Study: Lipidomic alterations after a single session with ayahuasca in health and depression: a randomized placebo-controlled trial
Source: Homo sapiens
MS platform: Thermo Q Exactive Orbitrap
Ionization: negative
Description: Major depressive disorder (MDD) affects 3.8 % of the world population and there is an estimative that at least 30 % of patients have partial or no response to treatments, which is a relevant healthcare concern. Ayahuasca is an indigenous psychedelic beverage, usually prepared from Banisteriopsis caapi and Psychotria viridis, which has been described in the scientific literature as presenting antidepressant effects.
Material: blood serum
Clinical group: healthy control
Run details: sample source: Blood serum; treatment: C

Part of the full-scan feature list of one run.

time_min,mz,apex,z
5.51,547.3114,1.2e5,-
5.51,223.0282,1.1e5,-
5.51,201.0768,9.8e4,-
5.53,250.9815,4.2e5,-
5.53,253.1446,8.6e4,-
5.54,470.2608,1.2e5,-
5.54,213.1135,8.2e4,-
5.55,157.9941,8.4e4,-
5.56,442.9796,1.3e5,-
5.58,141.0243,1.1e5,-
5.59,204.0264,1.1e5,-
5.59,286.9509,8.2e4,-
5.60,660.3497,2.6e5,-
5.60,188.0353,1.3e5,-
5.61,564.3306,1.6e5,-
5.61,146.9718,1.3e5,-
5.61,169.0170,8.4e4,-
5.62,216.9200,1.1e5,-
5.62,140.9735,9.3e4,-
5.64,387.2025,9.5e4,-
5.64,616.3265,8.5e4,-
5.65,251.1482,8.2e4,-
5.67,391.9083,4.6e5,-
5.67,141.0116,2.4e5,-
5.67,141.0624,1.1e5,-
5.67,140.9129,1.1e5,-
5.70,146.9720,1.1e5,-
5.71,248.0801,1.0e5,-
5.71,408.8698,9.1e4,-
5.71,186.1136,8.3e4,-
5.71,243.1602,8.3e4,-
5.71,178.9632,8.2e4,-
5.71,343.1761,8.1e4,-
5.72,415.3066,4.0e5,1
5.72,361.0121,8.8e4,-
5.72,397.3322,8.0e4,-
5.73,141.0112,2.5e5,-
5.75,216.9171,1.3e5,-
5.75,314.9155,9.3e4,-
5.76,360.1929,2.0e5,-
